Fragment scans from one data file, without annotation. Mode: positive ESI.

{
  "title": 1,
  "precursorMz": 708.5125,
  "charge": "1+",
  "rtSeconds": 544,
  "mz": [495.2654, 551.3294, 607.3918, 663.4545],
  "abundance": [490, 927, 999, 626]
}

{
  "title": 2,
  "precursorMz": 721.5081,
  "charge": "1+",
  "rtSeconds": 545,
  "mz": [59.0608],
  "abundance": [999]
}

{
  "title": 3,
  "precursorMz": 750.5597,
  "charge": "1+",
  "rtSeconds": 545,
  "mz": [88.1122],
  "abundance": [999]
}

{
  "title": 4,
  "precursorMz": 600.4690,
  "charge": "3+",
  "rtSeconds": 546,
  "mz": [133.0857, 164.9307, 177.1131, 284.8904, 309.7977, 386.8363, 404.8478, 415.2542, 600.4713, 686.7121, 969.7833, 1525.5277],
  "abundance": [205, 42, 104, 69, 36, 248, 999, 345, 47, 43, 43, 44]
}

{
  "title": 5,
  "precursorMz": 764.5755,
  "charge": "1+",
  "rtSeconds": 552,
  "mz": [102.1280],
  "abundance": [999]
}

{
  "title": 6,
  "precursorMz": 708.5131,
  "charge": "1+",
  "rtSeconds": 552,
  "mz": [77.9477, 495.2632, 551.3311, 574.9024, 607.3965, 626.1999, 663.4557],
  "abundance": [53, 423, 719, 59, 999, 72, 530]
}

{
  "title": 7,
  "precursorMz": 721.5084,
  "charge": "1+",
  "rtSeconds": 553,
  "mz": [56.5914, 59.0608, 68.4779, 79.1713, 91.2402, 207.5110, 408.9756],
  "abundance": [33, 999, 33, 39, 45, 39, 38]
}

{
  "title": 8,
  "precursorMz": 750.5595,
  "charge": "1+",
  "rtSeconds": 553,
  "mz": [88.1123],
  "abundance": [999]
}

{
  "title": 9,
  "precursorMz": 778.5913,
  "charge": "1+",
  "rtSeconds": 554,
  "mz": [116.1437, 747.2144, 773.4703],
  "abundance": [999, 33, 32]
}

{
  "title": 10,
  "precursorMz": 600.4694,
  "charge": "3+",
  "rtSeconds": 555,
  "mz": [133.0855, 177.1119, 284.8883, 317.7459, 382.8678, 386.8381, 404.8476, 415.2536, 465.5838, 496.6464, 502.8241, 541.8871, 715.7938, 1797.0496],
  "abundance": [163, 142, 54, 32, 45, 266, 999, 335, 31, 37, 58, 32, 33, 42]
}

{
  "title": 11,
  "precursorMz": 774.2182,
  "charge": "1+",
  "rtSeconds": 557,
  "mz": [237.0794, 299.0622, 311.0975, 355.0694],
  "abundance": [999, 45, 52, 45]
}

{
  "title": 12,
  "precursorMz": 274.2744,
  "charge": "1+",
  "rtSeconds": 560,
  "mz": [106.0865, 142.8515, 274.2743],
  "abundance": [10, 8, 999]
}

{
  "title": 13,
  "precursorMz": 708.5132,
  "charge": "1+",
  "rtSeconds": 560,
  "mz": [71.0929, 243.2655, 272.2294, 298.1383, 495.2653, 551.3282, 607.3931, 663.4547, 696.8196],
  "abundance": [48, 56, 63, 63, 555, 589, 999, 438, 63]
}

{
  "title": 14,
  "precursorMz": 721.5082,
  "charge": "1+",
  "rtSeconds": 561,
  "mz": [52.7889, 59.0608, 72.7271, 73.6577, 91.3665, 101.9558, 218.5247, 284.9917],
  "abundance": [41, 999, 46, 46, 169, 53, 55, 57]
}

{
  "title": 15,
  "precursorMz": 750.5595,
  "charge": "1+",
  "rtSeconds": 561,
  "mz": [88.1122],
  "abundance": [999]
}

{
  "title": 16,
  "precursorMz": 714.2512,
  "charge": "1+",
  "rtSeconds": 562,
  "mz": [237.0797, 311.0984],
  "abundance": [999, 39]
}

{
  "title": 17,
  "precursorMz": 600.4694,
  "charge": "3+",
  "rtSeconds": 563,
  "mz": [133.0860, 177.1117, 234.7537, 284.8894, 327.2035, 330.6893, 386.8384, 404.8485, 415.2545, 440.1892, 502.8130, 600.4731, 647.8882, 1107.2938],
  "abundance": [302, 94, 36, 58, 37, 52, 440, 999, 441, 39, 45, 50, 43, 45]
}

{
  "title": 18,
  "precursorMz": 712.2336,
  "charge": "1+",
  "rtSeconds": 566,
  "mz": [65.9309, 153.1720, 180.7914, 481.0495, 539.4044],
  "abundance": [673, 769, 790, 889, 999]
}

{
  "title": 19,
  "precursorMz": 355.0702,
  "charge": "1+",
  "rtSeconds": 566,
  "mz": [59.0496, 73.0471, 91.0575, 103.0755, 104.0793, 256.8894, 267.0002, 268.9786, 274.9010, 285.0102, 355.0705],
  "abundance": [22, 547, 225, 260, 32, 85, 75, 30, 73, 627, 999]
}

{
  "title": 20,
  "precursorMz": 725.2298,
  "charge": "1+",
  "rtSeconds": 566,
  "mz": [59.0608, 161.9077, 542.1125, 704.9056],
  "abundance": [999, 35, 36, 41]
}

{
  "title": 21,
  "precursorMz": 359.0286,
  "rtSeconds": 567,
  "mz": [51.9863, 73.0470, 141.8305, 177.0886, 207.0995, 253.1418, 260.9007, 324.9862, 341.0175, 344.9761, 359.0287],
  "abundance": [19, 83, 22, 480, 424, 28, 34, 43, 271, 23, 999]
}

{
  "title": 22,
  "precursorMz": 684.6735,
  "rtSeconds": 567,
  "mz": [73.0469, 149.0450, 221.0844, 225.0430, 239.0949, 285.0097, 299.0618, 341.0177, 355.0700, 356.0706, 359.0286, 360.0289, 429.0889, 430.0894],
  "abundance": [390, 183, 224, 270, 348, 132, 180, 380, 674, 183, 999, 244, 800, 274]
}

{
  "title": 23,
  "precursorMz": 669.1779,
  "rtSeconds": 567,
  "mz": [64.0928, 74.0645, 138.1058, 172.1588, 283.2639, 311.2935, 528.5491],
  "abundance": [217, 243, 241, 255, 999, 368, 268]
}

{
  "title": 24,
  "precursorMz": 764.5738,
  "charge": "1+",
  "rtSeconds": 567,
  "mz": [102.1280],
  "abundance": [999]
}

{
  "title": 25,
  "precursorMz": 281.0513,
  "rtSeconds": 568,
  "mz": [73.0472, 87.1076, 106.8756, 150.0268, 221.0844, 239.0953, 265.0210, 281.0512],
  "abundance": [45, 36, 30, 48, 512, 999, 53, 977]
}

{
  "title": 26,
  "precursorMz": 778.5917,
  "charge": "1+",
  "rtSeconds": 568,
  "mz": [116.1435, 155.1271, 227.1344, 270.3256, 345.0240, 514.9292],
  "abundance": [999, 46, 52, 44, 59, 43]
}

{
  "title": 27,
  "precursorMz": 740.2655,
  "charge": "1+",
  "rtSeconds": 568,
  "mz": [74.0966, 185.0914, 381.0081, 527.6521],
  "abundance": [999, 43, 45, 51]
}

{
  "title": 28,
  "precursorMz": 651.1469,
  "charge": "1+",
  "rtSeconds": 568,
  "mz": [53.0359, 59.0495, 73.0471, 87.9406, 94.9884, 134.1733, 224.8191, 239.0955, 355.0703, 359.0278, 528.8238, 618.9553],
  "abundance": [232, 282, 287, 255, 227, 331, 335, 999, 564, 677, 343, 339]
}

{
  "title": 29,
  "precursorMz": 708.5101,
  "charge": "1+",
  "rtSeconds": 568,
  "mz": [74.0047, 78.0614, 81.1056, 387.2346, 495.2632, 525.3118, 551.3303, 565.8891, 607.3975, 663.4561],
  "abundance": [90, 103, 99, 126, 545, 127, 999, 133, 943, 782]
}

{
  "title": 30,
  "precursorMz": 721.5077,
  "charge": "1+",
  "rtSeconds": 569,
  "mz": [53.0419, 56.9923, 59.0608, 77.9735, 191.2096, 299.1446, 366.9286, 377.7967, 537.2601, 547.3544, 682.1898],
  "abundance": [61, 59, 999, 70, 69, 84, 71, 79, 81, 79, 78]
}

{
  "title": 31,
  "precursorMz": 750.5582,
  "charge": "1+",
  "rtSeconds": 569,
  "mz": [88.1123],
  "abundance": [999]
}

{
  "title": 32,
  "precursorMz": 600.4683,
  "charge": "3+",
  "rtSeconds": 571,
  "mz": [133.0855, 177.1126, 221.1408, 284.8890, 386.8376, 404.8478, 415.2537, 449.6168, 502.8220, 600.4737, 671.5504, 807.8741, 816.2626, 1369.7812],
  "abundance": [192, 55, 44, 61, 272, 999, 317, 37, 49, 67, 37, 36, 54, 50]
}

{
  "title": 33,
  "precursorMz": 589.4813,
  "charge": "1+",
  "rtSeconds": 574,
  "mz": [106.8485, 150.1274, 350.8329, 378.6898, 441.3305, 517.1809, 531.6290, 589.4804],
  "abundance": [47, 48, 52, 54, 61, 65, 63, 999]
}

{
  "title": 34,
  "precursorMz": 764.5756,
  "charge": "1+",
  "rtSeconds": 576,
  "mz": [91.3670, 102.1280, 487.5125],
  "abundance": [102, 999, 36]
}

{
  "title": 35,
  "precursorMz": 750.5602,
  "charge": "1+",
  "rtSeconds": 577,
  "mz": [88.1122],
  "abundance": [999]
}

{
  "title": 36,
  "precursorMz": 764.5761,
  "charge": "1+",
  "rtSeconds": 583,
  "mz": [102.1279, 108.1113, 205.9475, 597.7446],
  "abundance": [999, 32, 30, 33]
}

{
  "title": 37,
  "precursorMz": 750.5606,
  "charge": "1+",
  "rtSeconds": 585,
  "mz": [88.1123],
  "abundance": [999]
}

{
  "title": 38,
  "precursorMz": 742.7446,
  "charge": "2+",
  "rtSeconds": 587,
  "mz": [127.3706, 130.7342, 223.0646, 231.2146, 329.9410, 379.2696, 448.8100, 510.7674, 528.7784, 546.7898, 590.7362, 608.7463, 626.7523, 1292.6663],
  "abundance": [31, 37, 34, 35, 32, 33, 49, 322, 999, 854, 43, 45, 53, 36]
}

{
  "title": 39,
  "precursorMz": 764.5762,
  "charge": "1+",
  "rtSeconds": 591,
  "mz": [102.1279, 210.0978, 357.0365, 420.0933, 581.0692],
  "abundance": [999, 34, 36, 40, 40]
}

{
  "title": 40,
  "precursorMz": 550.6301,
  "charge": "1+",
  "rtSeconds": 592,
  "mz": [68.3820, 75.0919, 113.6203, 117.2752, 146.0784, 150.2550, 159.2476, 550.6292],
  "abundance": [12, 11, 17, 13, 14, 14, 13, 999]
}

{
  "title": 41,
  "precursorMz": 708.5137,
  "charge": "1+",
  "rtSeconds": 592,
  "mz": [64.0545, 120.8696, 287.7039, 294.3622, 495.2673, 524.6625, 551.3271, 580.5809, 607.3881, 663.4562],
  "abundance": [134, 159, 184, 181, 355, 162, 972, 196, 999, 662]
}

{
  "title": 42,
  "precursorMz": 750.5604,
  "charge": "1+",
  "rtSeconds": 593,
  "mz": [88.1122],
  "abundance": [999]
}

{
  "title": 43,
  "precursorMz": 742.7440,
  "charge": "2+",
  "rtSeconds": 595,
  "mz": [109.6214, 223.0642, 262.9175, 356.4784, 426.8266, 429.0914, 510.7720, 528.7788, 546.7892, 591.9260, 626.7525, 710.2637, 1042.8125],
  "abundance": [33, 39, 34, 32, 55, 53, 340, 999, 983, 36, 59, 41, 40]
}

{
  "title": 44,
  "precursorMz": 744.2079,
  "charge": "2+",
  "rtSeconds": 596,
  "mz": [149.0450, 225.0434, 239.0953, 281.0511, 299.0626, 341.0175, 355.0706, 359.0296, 415.0361, 429.0875, 503.1080, 530.7424, 548.7529, 1440.4681],
  "abundance": [166, 78, 188, 223, 999, 92, 309, 484, 408, 360, 280, 239, 544, 75]
}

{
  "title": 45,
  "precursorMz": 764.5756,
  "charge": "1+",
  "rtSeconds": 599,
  "mz": [102.1280, 375.0352, 437.5018, 498.5448, 550.7546],
  "abundance": [999, 42, 35, 32, 43]
}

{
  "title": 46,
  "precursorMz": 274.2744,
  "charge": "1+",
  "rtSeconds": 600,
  "mz": [50.9951, 274.2742],
  "abundance": [6, 999]
}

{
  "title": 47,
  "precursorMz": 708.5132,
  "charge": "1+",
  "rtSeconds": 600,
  "mz": [61.9289, 91.0422, 203.0737, 227.9984, 272.9671, 349.1336, 495.2646, 551.3276, 607.3898, 663.4526],
  "abundance": [134, 135, 141, 152, 132, 145, 230, 999, 849, 330]
}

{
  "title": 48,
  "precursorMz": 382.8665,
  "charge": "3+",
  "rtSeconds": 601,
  "mz": [142.9485, 164.9302, 244.8966, 262.9072, 266.8786, 284.8893, 346.8447, 364.8560],
  "abundance": [72, 718, 66, 203, 439, 999, 37, 57]
}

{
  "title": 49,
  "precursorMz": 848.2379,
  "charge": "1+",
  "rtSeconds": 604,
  "mz": [237.0795, 355.0695],
  "abundance": [999, 56]
}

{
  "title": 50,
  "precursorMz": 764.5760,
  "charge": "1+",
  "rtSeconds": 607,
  "mz": [102.1278, 299.7743, 327.9045, 334.0503, 346.1898, 364.9447, 537.4294, 540.8565],
  "abundance": [999, 33, 33, 33, 34, 36, 39, 35]
}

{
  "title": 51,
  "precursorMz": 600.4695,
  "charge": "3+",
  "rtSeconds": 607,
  "mz": [133.0854, 164.9300, 177.1122, 284.8889, 386.8374, 404.8478, 415.2544, 968.5604, 1191.0524, 1446.8700, 1465.4319],
  "abundance": [181, 35, 113, 68, 325, 999, 347, 36, 36, 42, 37]
}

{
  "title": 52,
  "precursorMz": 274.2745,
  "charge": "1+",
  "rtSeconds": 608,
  "mz": [91.3671, 216.7964, 238.1233, 274.2743],
  "abundance": [13, 9, 9, 999]
}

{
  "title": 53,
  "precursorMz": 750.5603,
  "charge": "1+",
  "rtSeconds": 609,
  "mz": [88.1122],
  "abundance": [999]
}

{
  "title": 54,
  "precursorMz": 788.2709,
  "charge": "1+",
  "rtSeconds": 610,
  "mz": [237.0554, 237.0794, 311.0986],
  "abundance": [34, 999, 83]
}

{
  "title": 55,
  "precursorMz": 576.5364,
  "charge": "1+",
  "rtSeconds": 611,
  "mz": [141.8526, 164.2140, 197.8941, 343.1367],
  "abundance": [820, 931, 866, 999]
}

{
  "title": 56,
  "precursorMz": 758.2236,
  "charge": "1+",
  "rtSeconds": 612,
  "mz": [73.0470, 149.0452, 167.0554, 221.0848, 225.0431, 239.0950, 281.0513, 299.0619, 341.0181, 355.0698, 359.0284, 415.0373, 429.0891, 503.1072],
  "abundance": [136, 203, 135, 126, 160, 243, 237, 999, 130, 283, 484, 286, 206, 115]
}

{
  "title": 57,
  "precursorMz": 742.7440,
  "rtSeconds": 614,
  "mz": [59.0494, 146.1828, 330.0048, 510.7682, 528.7783, 546.7898],
  "abundance": [163, 106, 105, 651, 999, 823]
}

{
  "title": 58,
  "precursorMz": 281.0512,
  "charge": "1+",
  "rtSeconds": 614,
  "mz": [73.0466, 84.8704, 89.0249, 91.0570, 150.0269, 221.0841, 239.0953, 256.2068, 259.2509, 265.0187, 266.9984, 281.0511],
  "abundance": [22, 9, 9, 9, 17, 95, 191, 12, 10, 69, 55, 999]
}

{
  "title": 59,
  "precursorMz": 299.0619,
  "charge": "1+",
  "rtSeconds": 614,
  "mz": [181.2354, 189.2254, 281.0504, 299.0619],
  "abundance": [15, 14, 256, 999]
}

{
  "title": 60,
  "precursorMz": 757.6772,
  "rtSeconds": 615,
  "mz": [73.0469, 149.0451, 167.0556, 221.0846, 225.0432, 239.0952, 281.0512, 299.0621, 341.0179, 355.0702, 359.0288, 415.0373, 429.0893, 503.1082],
  "abundance": [165, 237, 108, 152, 149, 232, 327, 999, 177, 319, 450, 333, 246, 152]
}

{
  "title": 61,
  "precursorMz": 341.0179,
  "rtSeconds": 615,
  "mz": [73.0471, 91.0575, 281.0509, 299.0621, 324.9869, 341.0173],
  "abundance": [537, 213, 224, 999, 202, 351]
}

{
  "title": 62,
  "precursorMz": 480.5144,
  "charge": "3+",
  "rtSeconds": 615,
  "mz": [206.8927, 214.5454, 284.8900, 364.8538, 382.8615, 383.4997, 390.7584, 480.5139, 543.6034, 558.7422, 864.0402],
  "abundance": [34, 31, 250, 62, 192, 34, 37, 999, 37, 37, 41]
}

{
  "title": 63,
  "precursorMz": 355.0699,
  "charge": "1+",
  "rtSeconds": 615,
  "mz": [61.0109, 67.9329, 73.0470, 91.0575, 103.0754, 104.0788, 105.0122, 256.8916, 267.0002, 268.9769, 274.9003, 275.1270, 285.0102, 355.0703],
  "abundance": [19, 19, 566, 285, 350, 23, 20, 87, 51, 44, 83, 26, 595, 999]
}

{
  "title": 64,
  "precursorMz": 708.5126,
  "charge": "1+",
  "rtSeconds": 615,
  "mz": [62.9893, 136.8595, 179.1440, 229.9837, 260.2125, 352.9991, 495.2644, 551.3307, 607.3897],
  "abundance": [166, 189, 193, 202, 179, 194, 263, 841, 999]
}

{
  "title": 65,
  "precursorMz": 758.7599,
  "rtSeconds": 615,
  "mz": [73.0469, 149.0450, 221.0846, 225.0430, 239.0951, 281.0511, 299.0620, 300.0624, 341.0177, 355.0701, 359.0286, 415.0370, 429.0887, 503.1079],
  "abundance": [190, 272, 173, 155, 251, 344, 999, 204, 169, 303, 416, 316, 224, 121]
}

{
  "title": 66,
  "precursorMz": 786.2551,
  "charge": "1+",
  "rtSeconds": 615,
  "mz": [158.1760, 163.8739, 293.9723, 351.8196, 408.9476],
  "abundance": [743, 765, 866, 833, 999]
}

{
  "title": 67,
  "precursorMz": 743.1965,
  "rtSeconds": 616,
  "mz": [82.9069, 199.9279, 480.2029, 510.7698, 528.7787, 546.7844],
  "abundance": [94, 110, 125, 207, 999, 571]
}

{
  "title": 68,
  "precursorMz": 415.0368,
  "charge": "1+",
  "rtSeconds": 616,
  "mz": [73.0470, 91.0578, 119.0857, 326.9659, 344.9770, 352.8513, 355.0711, 415.0374],
  "abundance": [564, 222, 984, 194, 859, 30, 44, 999]
}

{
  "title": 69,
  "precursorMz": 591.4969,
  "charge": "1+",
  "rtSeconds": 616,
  "mz": [232.7624, 316.1582, 399.3196, 423.4218, 591.4965],
  "abundance": [36, 39, 44, 45, 999]
}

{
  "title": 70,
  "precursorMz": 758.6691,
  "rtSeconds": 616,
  "mz": [73.0469, 149.0451, 221.0845, 225.0431, 239.0950, 281.0512, 299.0620, 300.0624, 341.0180, 355.0700, 359.0287, 415.0371, 429.0890, 503.1083],
  "abundance": [226, 324, 182, 166, 247, 361, 999, 201, 196, 290, 445, 297, 219, 118]
}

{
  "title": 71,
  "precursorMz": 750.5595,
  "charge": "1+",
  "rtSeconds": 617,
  "mz": [88.1123],
  "abundance": [999]
}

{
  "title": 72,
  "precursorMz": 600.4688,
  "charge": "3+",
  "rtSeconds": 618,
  "mz": [133.0858, 177.1121, 221.1414, 284.8895, 386.8372, 393.3765, 404.8479, 415.2538, 600.4733, 740.6204, 1050.8116],
  "abundance": [159, 126, 30, 39, 326, 31, 999, 348, 111, 37, 32]
}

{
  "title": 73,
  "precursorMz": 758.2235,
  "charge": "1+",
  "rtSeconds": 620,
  "mz": [73.0469, 149.0451, 167.0557, 221.0846, 225.0433, 239.0952, 281.0513, 299.0621, 341.0180, 355.0703, 359.0289, 415.0372, 429.0893, 503.1083],
  "abundance": [149, 214, 139, 134, 153, 238, 224, 999, 117, 281, 460, 302, 230, 126]
}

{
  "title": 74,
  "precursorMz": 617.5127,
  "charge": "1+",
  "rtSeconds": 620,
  "mz": [84.0850, 106.1121, 140.0172, 546.2212, 617.5126],
  "abundance": [42, 45, 44, 51, 999]
}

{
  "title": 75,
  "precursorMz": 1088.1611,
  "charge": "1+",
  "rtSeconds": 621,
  "mz": [111.9139, 149.0452, 158.0304, 187.2213, 221.0853, 323.0158, 745.8400, 878.9562],
  "abundance": [559, 999, 529, 464, 676, 711, 606, 852]
}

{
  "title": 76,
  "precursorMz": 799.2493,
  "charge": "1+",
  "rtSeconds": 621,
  "mz": [59.0608, 62.0570, 98.9625, 229.2350, 750.0279],
  "abundance": [999, 98, 115, 139, 130]
}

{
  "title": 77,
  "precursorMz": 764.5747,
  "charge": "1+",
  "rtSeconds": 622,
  "mz": [68.9495, 102.1279, 158.8685, 304.3049, 444.6672, 709.1956],
  "abundance": [32, 999, 34, 37, 46, 40]
}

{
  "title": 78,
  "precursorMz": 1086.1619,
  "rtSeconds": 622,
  "mz": [149.0447, 177.0939, 221.0834, 239.0952, 299.0606, 346.1523, 400.9864, 534.9690, 594.9373, 606.5573, 668.9484, 742.9693, 788.8891, 802.9326],
  "abundance": [884, 242, 280, 948, 366, 238, 375, 999, 378, 242, 450, 424, 497, 359]
}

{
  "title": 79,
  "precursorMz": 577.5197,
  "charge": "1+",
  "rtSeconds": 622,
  "mz": [67.0546, 83.0856, 85.1013, 88.1117, 233.0083, 277.0449, 577.5227],
  "abundance": [114, 144, 140, 120, 150, 100, 999]
}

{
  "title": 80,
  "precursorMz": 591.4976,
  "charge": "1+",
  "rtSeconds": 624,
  "mz": [88.9586, 114.1141, 197.9345, 405.3628, 462.0002, 463.8516, 591.4946],
  "abundance": [40, 46, 51, 55, 53, 55, 999]
}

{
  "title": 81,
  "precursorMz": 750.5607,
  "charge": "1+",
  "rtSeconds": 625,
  "mz": [88.1122],
  "abundance": [999]
}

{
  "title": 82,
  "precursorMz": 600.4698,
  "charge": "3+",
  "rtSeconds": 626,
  "mz": [133.0857, 177.1126, 284.8890, 386.8389, 404.8477, 415.2541, 600.4730, 662.0654],
  "abundance": [183, 63, 44, 178, 999, 305, 67, 31]
}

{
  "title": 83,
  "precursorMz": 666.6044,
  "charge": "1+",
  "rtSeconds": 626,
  "mz": [54.0304, 177.9602, 196.1903, 196.7767, 591.7744],
  "abundance": [724, 945, 952, 888, 999]
}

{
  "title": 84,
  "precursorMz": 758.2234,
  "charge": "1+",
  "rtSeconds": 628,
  "mz": [73.0470, 149.0453, 167.0558, 221.0849, 225.0429, 239.0954, 281.0518, 299.0618, 344.9793, 355.0700, 359.0288, 415.0384, 429.0876, 503.1084],
  "abundance": [100, 139, 130, 135, 103, 270, 255, 999, 82, 566, 536, 304, 396, 115]
}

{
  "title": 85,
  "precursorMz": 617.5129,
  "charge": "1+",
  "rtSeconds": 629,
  "mz": [54.9144, 348.0597, 364.7475, 374.6805, 384.0291, 420.8108, 469.9911, 617.5123],
  "abundance": [34, 45, 52, 45, 44, 81, 53, 999]
}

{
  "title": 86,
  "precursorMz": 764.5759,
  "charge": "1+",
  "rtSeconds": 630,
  "mz": [65.9762, 102.1279, 142.8143, 149.8419, 644.9918, 648.2328],
  "abundance": [34, 999, 33, 33, 51, 39]
}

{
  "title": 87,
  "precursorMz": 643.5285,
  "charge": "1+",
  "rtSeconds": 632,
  "mz": [54.9401, 63.9805, 64.0739, 224.2189, 337.7623, 361.2754, 621.2572, 643.5280],
  "abundance": [14, 13, 14, 15, 17, 18, 17, 999]
}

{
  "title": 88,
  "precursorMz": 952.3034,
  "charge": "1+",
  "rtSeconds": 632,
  "mz": [237.0794, 311.0992],
  "abundance": [999, 50]
}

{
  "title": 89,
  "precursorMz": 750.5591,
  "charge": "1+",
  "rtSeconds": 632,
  "mz": [88.1122],
  "abundance": [999]
}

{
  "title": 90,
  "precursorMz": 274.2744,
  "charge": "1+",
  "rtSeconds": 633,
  "mz": [88.0760, 274.2742],
  "abundance": [8, 999]
}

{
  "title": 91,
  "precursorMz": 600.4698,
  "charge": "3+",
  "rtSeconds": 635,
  "mz": [133.0856, 177.1125, 284.8898, 386.8391, 404.8476, 415.2551, 600.4722, 826.7943, 970.1761],
  "abundance": [184, 112, 56, 308, 999, 360, 56, 31, 40]
}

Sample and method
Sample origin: Homo sapiens
Mass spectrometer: Thermo Q Exactive Orbitrap
Study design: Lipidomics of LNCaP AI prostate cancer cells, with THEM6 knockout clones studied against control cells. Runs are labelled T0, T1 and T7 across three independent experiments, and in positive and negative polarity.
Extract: butanol-methanol (1:1)
Method: positive polarity, reversed-phase C18
Material: LNCaP AI cells
This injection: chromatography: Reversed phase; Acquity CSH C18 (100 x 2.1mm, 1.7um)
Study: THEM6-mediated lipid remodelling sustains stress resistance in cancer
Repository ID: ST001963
